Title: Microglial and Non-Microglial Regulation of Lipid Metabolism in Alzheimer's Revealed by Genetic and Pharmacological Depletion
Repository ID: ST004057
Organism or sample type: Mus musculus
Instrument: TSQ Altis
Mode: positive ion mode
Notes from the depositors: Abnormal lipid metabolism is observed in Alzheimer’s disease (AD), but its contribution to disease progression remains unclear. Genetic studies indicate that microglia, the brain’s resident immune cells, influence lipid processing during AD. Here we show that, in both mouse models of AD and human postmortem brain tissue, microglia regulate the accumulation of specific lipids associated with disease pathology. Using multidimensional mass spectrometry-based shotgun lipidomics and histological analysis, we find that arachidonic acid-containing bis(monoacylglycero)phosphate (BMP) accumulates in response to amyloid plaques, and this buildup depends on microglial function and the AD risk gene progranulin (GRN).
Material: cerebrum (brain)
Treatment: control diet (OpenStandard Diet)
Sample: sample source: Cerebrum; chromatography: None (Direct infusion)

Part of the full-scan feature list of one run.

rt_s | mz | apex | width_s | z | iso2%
34 | 745.2 | 3.6e5 | 6 | - | -
34 | 719.2 | 3.0e5 | 14 | - | -
34 | 858.7 | 2.8e5 | 10 | - | -
34 | 952.6 | 2.4e5 | 24 | - | -
34 | 651.1 | 2.3e5 | 7 | - | -
34 | 936.8 | 2.2e5 | 48 | - | -
34 | 665.4 | 2.2e5 | 12 | - | -
34 | 991.1 | 2.1e5 | 18 | - | -
34 | 874.9 | 2.1e5 | 18 | - | -
34 | 957.8 | 1.9e5 | 10 | - | -
34 | 622.6 | 1.6e5 | 6 | - | -
34 | 983.1 | 1.5e5 | 6 | - | -
34 | 860.9 | 3.1e5 | 6 | - | -
34 | 880.0 | 2.7e5 | 42 | - | -
34 | 920.4 | 2.7e5 | 51 | - | -
34 | 687.2 | 2.5e5 | 18 | - | -
34 | 945.3 | 2.3e5 | 21 | - | -
34 | 876.2 | 2.0e5 | 7 | - | -
34 | 670.8 | 1.9e5 | 6 | - | -
35 | 645.8 | 2.8e5 | 5 | - | -
35 | 980.2 | 2.3e5 | 24 | - | -
35 | 950.6 | 2.3e5 | 51 | - | -
36 | 750.6 | 7.4e5 | 14 | - | -
36 | 988.4 | 2.5e5 | 7 | - | -
36 | 916.0 | 2.5e5 | 14 | 1 | -
37 | 730.3 | 4.0e5 | 6 | - | -
37 | 886.5 | 3.4e5 | 47 | - | -
37 | 862.3 | 2.4e5 | 6 | - | -
37 | 604.9 | 1.9e5 | 14 | - | -
38 | 882.4 | 2.6e5 | 7 | 1 | -
38 | 927.8 | 2.4e5 | 23 | - | -
38 | 909.3 | 2.1e5 | 6 | - | -
38 | 996.8 | 1.6e5 | 4 | - | -
38 | 894.5 | 2.7e5 | 17 | - | -
38 | 902.1 | 2.6e5 | 15 | - | -
38 | 972.7 | 2.4e5 | 33 | - | -
38 | 600.9 | 2.2e5 | 8 | - | -
38 | 935.2 | 2.1e5 | 9 | - | -
38 | 959.3 | 1.9e5 | 14 | - | -
38 | 615.8 | 1.7e5 | 10 | - | -
38 | 620.1 | 1.5e5 | 14 | - | -
39 | 913.5 | 4.1e5 | 12 | 1 | -
39 | 745.6 | 3.7e5 | 22 | - | -
39 | 956.6 | 2.1e5 | 15 | - | -
39 | 980.7 | 2.0e5 | 10 | - | -
39 | 877.0 | 1.9e5 | 6 | - | -
39 | 872.1 | 1.8e5 | 6 | - | -
40 | 884.4 | 3.9e5 | 14 | 1 | -
40 | 691.1 | 2.9e5 | 3 | - | -
40 | 906.5 | 2.8e5 | 10 | - | -
40 | 729.1 | 2.6e5 | 10 | - | -
40 | 965.6 | 2.5e5 | 9 | - | -
40 | 954.9 | 2.4e5 | 26 | 1 | -
40 | 979.2 | 2.1e5 | 26 | - | -
40 | 634.3 | 1.8e5 | 11 | - | -
41 | 748.8 | 7.2e5 | 15 | 1 | -
41 | 826.2 | 3.5e5 | 20 | - | -
41 | 951.0 | 2.9e5 | 6 | - | -
41 | 943.9 | 2.8e5 | 49 | - | -
41 | 925.8 | 2.6e5 | 14 | - | -
41 | 882.8 | 2.4e5 | 34 | - | -
41 | 961.5 | 2.1e5 | 20 | - | -
42 | 890.9 | 2.7e5 | 10 | - | -
42 | 969.7 | 2.7e5 | 6 | - | -
42 | 638.8 | 2.7e5 | 3 | - | -
42 | 912.0 | 2.3e5 | 12 | - | -
42 | 938.7 | 2.3e5 | 20 | - | -
42 | 857.9 | 1.8e5 | 6 | - | -
42 | 633.1 | 1.6e5 | 5 | - | -
42 | 662.9 | 1.6e5 | 6 | - | -
42 | 647.2 | 1.4e5 | 3 | - | -
42 | 601.9 | 1.2e5 | 15 | - | -
42 | 852.2 | 3.1e5 | 18 | - | -
42 | 942.5 | 2.7e5 | 29 | - | -
42 | 981.6 | 2.1e5 | 6 | - | -
42 | 672.4 | 2.0e5 | 6 | - | -
42 | 613.5 | 1.8e5 | 26 | - | -
42 | 671.7 | 1.5e5 | 4 | - | -
43 | 995.6 | 2.6e5 | 36 | - | -
43 | 689.8 | 2.5e5 | 13 | - | -
43 | 974.0 | 2.2e5 | 24 | - | -
43 | 990.0 | 2.1e5 | 10 | - | -
43 | 660.9 | 1.5e5 | 4 | - | -
43 | 620.5 | 1.5e5 | 21 | - | -
44 | 745.2 | 4.1e5 | 6 | - | -
44 | 897.9 | 3.1e5 | 14 | - | -
44 | 964.7 | 2.5e5 | 42 | - | -
44 | 968.3 | 2.5e5 | 31 | - | -
44 | 950.2 | 1.9e5 | 7 | - | -
45 | 824.9 | 4.1e5 | 14 | - | -
45 | 867.1 | 2.8e5 | 25 | - | -
45 | 976.4 | 2.7e5 | 43 | - | -
45 | 892.1 | 2.7e5 | 19 | - | -
45 | 923.1 | 2.2e5 | 14 | - | -
46 | 746.3 | 1.0e6 | 19 | - | -
46 | 898.8 | 3.0e5 | 24 | - | -
46 | 919.8 | 2.7e5 | 41 | - | -
46 | 993.7 | 2.5e5 | 35 | - | -
46 | 664.4 | 1.6e5 | 19 | - | -
47 | 937.7 | 3.4e5 | 22 | - | -
47 | 964.9 | 2.9e5 | 27 | - | -
47 | 677.6 | 2.5e5 | 16 | - | -
47 | 652.5 | 2.4e5 | 72 | - | -
47 | 714.6 | 2.4e5 | 22 | - | -
47 | 890.7 | 2.3e5 | 11 | - | -
47 | 911.3 | 2.2e5 | 14 | - | -
47 | 933.1 | 2.0e5 | 6 | - | -
47 | 605.7 | 1.8e5 | 15 | - | -
47 | 706.8 | 2.5e5 | 11 | - | -
47 | 974.7 | 2.5e5 | 36 | - | -
47 | 954.0 | 2.4e5 | 52 | - | -
47 | 667.6 | 2.1e5 | 12 | - | -
47 | 878.1 | 2.1e5 | 6 | - | -
47 | 973.3 | 2.0e5 | 8 | - | -
47 | 650.1 | 2.0e5 | 18 | - | -
47 | 949.8 | 2.0e5 | 5 | - | -
47 | 611.4 | 1.7e5 | 19 | - | -
48 | 904.7 | 2.9e5 | 18 | - | -
48 | 916.7 | 2.6e5 | 38 | - | -
48 | 919.3 | 2.2e5 | 12 | - | -
48 | 959.1 | 2.1e5 | 6 | - | -
48 | 663.8 | 1.7e5 | 21 | - | -
49 | 732.9 | 3.7e5 | 7 | - | -
49 | 865.1 | 2.5e5 | 16 | - | -
49 | 992.5 | 2.5e5 | 51 | - | -
49 | 964.0 | 2.1e5 | 16 | - | -
49 | 942.0 | 2.0e5 | 15 | - | -
49 | 684.7 | 1.9e5 | 8 | - | -
50 | 710.3 | 9.3e5 | 7 | - | -
50 | 826.4 | 4.2e5 | 6 | 1 | -
50 | 876.6 | 3.3e5 | 46 | - | -
50 | 869.2 | 2.4e5 | 8 | - | -
50 | 688.3 | 2.3e5 | 20 | - | -
50 | 988.8 | 2.3e5 | 31 | - | -
50 | 989.5 | 2.1e5 | 21 | - | -
50 | 635.9 | 1.4e5 | 11 | - | -
51 | 986.9 | 3.4e5 | 12 | - | -
51 | 971.9 | 2.7e5 | 20 | - | -
51 | 928.3 | 2.2e5 | 14 | - | -
51 | 659.5 | 2.2e5 | 67 | - | -
51 | 645.1 | 2.0e5 | 12 | - | -
51 | 658.0 | 1.9e5 | 9 | - | -
51 | 868.7 | 2.8e5 | 42 | - | -
51 | 943.5 | 2.4e5 | 5 | - | -
51 | 639.9 | 2.0e5 | 10 | - | -
51 | 648.3 | 2.0e5 | 18 | - | -
51 | 935.1 | 2.0e5 | 9 | - | -
51 | 949.2 | 1.9e5 | 21 | 1 | -
51 | 930.9 | 1.9e5 | 8 | - | -
51 | 903.3 | 1.9e5 | 8 | - | -
51 | 655.7 | 1.9e5 | 18 | - | -
51 | 616.4 | 1.4e5 | 10 | - | -
52 | 969.9 | 2.9e5 | 36 | - | -
52 | 918.4 | 2.8e5 | 29 | - | -
52 | 862.9 | 2.6e5 | 7 | - | -
52 | 910.3 | 2.2e5 | 21 | - | -
52 | 967.4 | 1.7e5 | 6 | - | -
53 | 892.8 | 3.1e5 | 10 | - | -
53 | 687.6 | 3.0e5 | 22 | - | -
53 | 863.8 | 2.5e5 | 7 | - | -
53 | 910.9 | 2.5e5 | 54 | - | -
53 | 907.6 | 2.4e5 | 7 | - | -
53 | 640.9 | 2.3e5 | 14 | - | -
53 | 649.1 | 1.6e5 | 6 | - | -
53 | 628.1 | 1.5e5 | 39 | - | -
54 | 895.2 | 4.1e5 | 13 | 1 | -
54 | 893.6 | 3.4e5 | 30 | - | -
54 | 872.8 | 2.7e5 | 22 | - | -
54 | 920.9 | 2.5e5 | 28 | - | -
54 | 973.0 | 2.3e5 | 10 | - | -
54 | 980.3 | 2.2e5 | 4 | - | -
54 | 880.4 | 2.2e5 | 11 | - | -
54 | 606.0 | 1.3e5 | 6 | - | -
55 | 779.0 | 1.0e6 | 7 | - | -
55 | 883.4 | 2.5e5 | 10 | - | -
55 | 888.1 | 2.4e5 | 29 | - | -
55 | 905.0 | 2.0e5 | 12 | - | -
55 | 642.0 | 1.7e5 | 5 | - | -
55 | 749.8 | 5.9e5 | 7 | - | -
55 | 940.5 | 2.5e5 | 65 | - | -
55 | 871.0 | 2.5e5 | 8 | - | -
55 | 911.8 | 2.4e5 | 14 | - | -
55 | 994.1 | 2.2e5 | 6 | - | -
55 | 932.2 | 2.1e5 | 23 | - | -
55 | 639.0 | 2.1e5 | 10 | - | -
56 | 955.0 | 2.6e5 | 6 | - | -
56 | 921.9 | 2.6e5 | 23 | - | -
56 | 961.1 | 2.4e5 | 26 | - | -
56 | 953.2 | 2.1e5 | 22 | - | -
56 | 981.8 | 2.1e5 | 11 | - | -
56 | 668.8 | 1.4e5 | 6 | - | -
56 | 614.8 | 1.3e5 | 16 | - | -
57 | 732.6 | 4.7e5 | 4 | - | -
57 | 902.9 | 2.7e5 | 7 | - | -
57 | 890.5 | 2.7e5 | 15 | 1 | -
57 | 956.9 | 2.3e5 | 17 | - | -
58 | 728.6 | 3.7e5 | 4 | - | -
58 | 661.2 | 2.5e5 | 28 | - | -
58 | 877.0 | 2.5e5 | 25 | - | -
58 | 990.9 | 2.5e5 | 27 | - | -
58 | 927.5 | 2.4e5 | 16 | - | -
58 | 637.0 | 2.2e5 | 19 | - | -
58 | 715.1 | 1.9e5 | 9 | - | -
58 | 612.8 | 1.8e5 | 22 | - | -
59 | 994.6 | 2.7e5 | 27 | - | -
59 | 957.4 | 2.5e5 | 32 | - | -
59 | 979.6 | 2.4e5 | 16 | - | -
59 | 996.6 | 2.4e5 | 6 | 1 | -
59 | 894.7 | 2.2e5 | 10 | - | -
59 | 626.9 | 1.8e5 | 26 | - | -
59 | 610.0 | 1.6e5 | 14 | - | -
59 | 643.5 | 1.5e5 | 10 | - | -
59 | 923.0 | 1.5e5 | 4 | - | -
59 | 687.8 | 3.2e5 | 10 | - | -
59 | 945.5 | 2.6e5 | 8 | - | -
59 | 974.1 | 2.4e5 | 28 | - | -
59 | 983.9 | 2.4e5 | 25 | - | -
59 | 965.9 | 2.3e5 | 4 | - | -
59 | 977.3 | 2.3e5 | 26 | - | -
59 | 616.9 | 1.6e5 | 10 | - | -
59 | 604.8 | 1.6e5 | 6 | - | -
60 | 602.5 | 1.8e5 | 23 | - | -
60 | 656.5 | 1.6e5 | 27 | - | -
61 | 727.2 | 2.7e5 | 6 | - | -
61 | 997.3 | 2.4e5 | 20 | - | -
61 | 911.5 | 2.4e5 | 13 | - | -
61 | 845.9 | 2.1e5 | 8 | - | -
61 | 633.0 | 1.9e5 | 5 | - | -
61 | 652.1 | 1.6e5 | 3 | - | -
62 | 972.3 | 2.6e5 | 4 | - | -
62 | 957.9 | 2.3e5 | 51 | - | -
62 | 620.6 | 1.5e5 | 34 | - | -
63 | 852.4 | 3.9e5 | 14 | - | -
63 | 880.7 | 2.7e5 | 14 | - | -
63 | 950.7 | 2.6e5 | 14 | - | -
63 | 926.7 | 2.5e5 | 51 | - | -
63 | 963.5 | 2.5e5 | 26 | - | -
63 | 992.1 | 2.2e5 | 11 | - | -
63 | 639.9 | 2.1e5 | 6 | - | -
63 | 619.6 | 1.9e5 | 20 | - | -
63 | 856.3 | 3.5e5 | 4 | - | -
63 | 720.1 | 2.6e5 | 18 | - | -
63 | 977.8 | 2.5e5 | 18 | - | -
63 | 873.4 | 2.5e5 | 55 | - | -
63 | 721.1 | 2.4e5 | 16 | - | -
63 | 932.9 | 2.2e5 | 21 | - | -
63 | 641.9 | 1.8e5 | 7 | - | -
63 | 611.7 | 1.6e5 | 38 | - | -
63 | 667.9 | 1.4e5 | 9 | - | -
64 | 710.3 | 9.2e5 | 7 | - | -
64 | 690.2 | 2.9e5 | 24 | - | -
64 | 982.2 | 2.8e5 | 30 | - | -
64 | 898.0 | 2.7e5 | 10 | - | -
64 | 925.2 | 2.5e5 | 26 | - | -
64 | 703.1 | 2.5e5 | 4 | - | -
64 | 993.6 | 2.2e5 | 14 | - | -
64 | 975.1 | 2.1e5 | 12 | - | -
64 | 939.0 | 2.0e5 | 15 | - | -
65 | 846.9 | 3.1e5 | 8 | - | -
65 | 993.1 | 2.9e5 | 15 | - | -
65 | 942.4 | 2.7e5 | 11 | - | -
65 | 967.7 | 2.6e5 | 48 | - | -
65 | 971.8 | 2.5e5 | 7 | - | -
65 | 935.3 | 2.5e5 | 22 | - | -
65 | 642.7 | 1.4e5 | 14 | - | -
66 | 746.3 | 7.6e5 | 10 | - | -
66 | 904.7 | 2.6e5 | 26 | - | -
66 | 944.9 | 2.4e5 | 19 | - | -
66 | 978.3 | 2.4e5 | 56 | - | -
66 | 928.1 | 2.3e5 | 16 | - | -
66 | 976.8 | 2.2e5 | 18 | - | -
66 | 959.0 | 2.1e5 | 14 | - | -
67 | 614.5 | 2.7e5 | 7 | - | -
67 | 987.5 | 2.7e5 | 47 | - | -
67 | 615.4 | 2.2e5 | 46 | - | -
67 | 619.2 | 2.2e5 | 55 | - | -
67 | 617.3 | 2.1e5 | 6 | - | -
67 | 909.6 | 2.1e5 | 6 | - | -
67 | 958.3 | 2.0e5 | 12 | - | -
67 | 920.5 | 2.7e5 | 34 | - | -
67 | 714.7 | 2.7e5 | 10 | - | -
67 | 947.5 | 2.6e5 | 16 | - | -
67 | 890.3 | 2.4e5 | 10 | - | -
67 | 910.6 | 2.2e5 | 23 | - | -
67 | 607.4 | 1.7e5 | 17 | - | -
68 | 863.6 | 3.0e5 | 11 | - | -
68 | 882.4 | 2.7e5 | 17 | - | -
68 | 885.0 | 2.2e5 | 6 | - | -
68 | 651.1 | 2.2e5 | 9 | - | -
68 | 951.5 | 2.1e5 | 31 | - | -
68 | 931.0 | 2.1e5 | 9 | - | -
68 | 926.9 | 1.9e5 | 21 | - | -
68 | 664.3 | 1.5e5 | 11 | - | -
68 | 660.1 | 1.4e5 | 6 | - | -
69 | 826.6 | 4.4e5 | 23 | - | -
69 | 637.4 | 3.7e5 | 22 | 1 | -
69 | 865.0 | 3.5e5 | 7 | - | -
69 | 860.9 | 3.0e5 | 10 | - | -
69 | 939.5 | 2.6e5 | 34 | - | -
69 | 943.1 | 2.6e5 | 14 | - | -
69 | 984.6 | 2.5e5 | 39 | - | -
69 | 989.8 | 2.5e5 | 47 | - | -
69 | 991.6 | 2.5e5 | 39 | - | -
69 | 881.2 | 2.5e5 | 14 | - | -
69 | 956.3 | 2.4e5 | 18 | - | -
69 | 928.6 | 2.4e5 | 15 | - | -
69 | 867.0 | 2.3e5 | 6 | - | -
69 | 609.5 | 2.0e5 | 20 | - | -
69 | 618.5 | 2.0e5 | 36 | - | -
69 | 975.8 | 1.9e5 | 8 | - | -
69 | 893.1 | 1.9e5 | 12 | - | -
69 | 606.0 | 1.4e5 | 10 | - | -
70 | 823.0 | 4.6e5 | 10 | - | -
70 | 996.5 | 2.7e5 | 20 | - | -
70 | 885.9 | 2.6e5 | 7 | - | -
70 | 934.1 | 2.5e5 | 40 | - | -
70 | 878.3 | 2.4e5 | 10 | - | -
70 | 955.6 | 2.4e5 | 27 | - | -
70 | 908.9 | 2.1e5 | 14 | - | -
70 | 620.1 | 1.4e5 | 16 | - | -
70 | 665.8 | 1.3e5 | 19 | - | -
71 | 913.6 | 4.5e5 | 5 | - | -
71 | 905.6 | 3.7e5 | 25 | - | -
71 | 687.3 | 2.9e5 | 24 | - | -
71 | 876.2 | 2.7e5 | 12 | - | -
71 | 949.7 | 2.6e5 | 18 | - | -
71 | 938.5 | 2.5e5 | 23 | - | -
71 | 981.3 | 2.5e5 | 19 | - | -
71 | 889.3 | 2.5e5 | 47 | - | -
71 | 919.4 | 2.5e5 | 22 | - | -
71 | 908.5 | 2.5e5 | 28 | - | -
71 | 983.3 | 2.5e5 | 47 | - | -
71 | 629.8 | 1.4e5 | 7 | - | -
71 | 631.7 | 3.4e5 | 7 | - | -
71 | 911.7 | 3.1e5 | 4 | - | -
71 | 691.8 | 2.7e5 | 8 | - | -
71 | 930.3 | 2.3e5 | 10 | - | -
71 | 657.8 | 1.8e5 | 18 | - | -
71 | 666.6 | 1.7e5 | 34 | - | -
71 | 634.6 | 1.7e5 | 25 | - | -
71 | 635.9 | 1.7e5 | 31 | - | -
71 | 613.9 | 1.6e5 | 18 | - | -
71 | 858.0 | 1.6e5 | 4 | - | -
72 | 853.2 | 3.9e5 | 4 | - | -
72 | 878.6 | 3.6e5 | 17 | 1 | -
72 | 884.6 | 3.6e5 | 49 | - | -
72 | 971.0 | 3.4e5 | 18 | 1 | -
72 | 716.3 | 3.0e5 | 15 | - | -
72 | 868.1 | 2.3e5 | 20 | - | -
72 | 604.4 | 2.3e5 | 67 | - | -
72 | 979.0 | 2.2e5 | 28 | 1 | -
72 | 663.0 | 2.2e5 | 9 | 1 | -
72 | 968.5 | 2.1e5 | 7 | - | -
72 | 617.1 | 1.9e5 | 8 | - | -
72 | 642.0 | 1.6e5 | 7 | - | -
73 | 752.5 | 1.2e6 | 38 | - | -
73 | 913.8 | 5.5e5 | 55 | - | -
73 | 639.4 | 2.3e5 | 103 | 1 | -
73 | 999.4 | 2.2e5 | 16 | - | -
73 | 974.6 | 2.2e5 | 33 | - | -
73 | 626.3 | 1.6e5 | 46 | - | -
73 | 628.2 | 1.5e5 | 10 | - | -
73 | 650.1 | 1.4e5 | 17 | - | -
74 | 955.1 | 2.7e5 | 17 | - | -
74 | 958.7 | 2.4e5 | 20 | - | -
74 | 965.6 | 2.3e5 | 23 | - | -
74 | 910.9 | 2.2e5 | 17 | - | -
74 | 920.1 | 1.6e5 | 6 | - | -
75 | 969.4 | 2.9e5 | 22 | 1 | -
75 | 677.4 | 2.8e5 | 26 | - | -
75 | 988.2 | 2.8e5 | 21 | - | -
75 | 916.0 | 2.7e5 | 7 | - | -
75 | 960.3 | 2.6e5 | 7 | - | -
75 | 923.2 | 2.1e5 | 14 | - | -
75 | 921.9 | 2.0e5 | 7 | - | -
75 | 728.5 | 4.6e5 | 17 | - | -
75 | 900.9 | 3.2e5 | 7 | - | -
75 | 908.2 | 3.0e5 | 55 | 1 | -
75 | 633.9 | 2.0e5 | 11 | - | -
76 | 727.6 | 3.8e5 | 87 | - | -
76 | 931.5 | 2.8e5 | 52 | - | -
76 | 936.5 | 2.6e5 | 30 | - | -
76 | 910.0 | 2.4e5 | 29 | - | -
76 | 991.2 | 2.3e5 | 7 | - | -
76 | 942.0 | 2.1e5 | 18 | - | -
76 | 977.3 | 2.0e5 | 11 | - | -
76 | 975.4 | 1.9e5 | 9 | - | -
76 | 685.3 | 1.8e5 | 42 | - | -
76 | 635.1 | 1.8e5 | 38 | - | -
76 | 625.7 | 1.7e5 | 19 | - | -
77 | 944.4 | 2.5e5 | 9 | - | -
77 | 721.2 | 2.5e5 | 6 | - | -
77 | 888.2 | 2.0e5 | 14 | - | -
77 | 644.6 | 1.9e5 | 26 | - | -
77 | 670.8 | 1.9e5 | 6 | - | -
77 | 638.9 | 1.8e5 | 6 | - | -
77 | 893.1 | 1.5e5 | 11 | - | -
78 | 852.2 | 3.1e5 | 2 | - | -
78 | 888.6 | 3.1e5 | 21 | - | -
78 | 601.8 | 2.9e5 | 16 | - | -
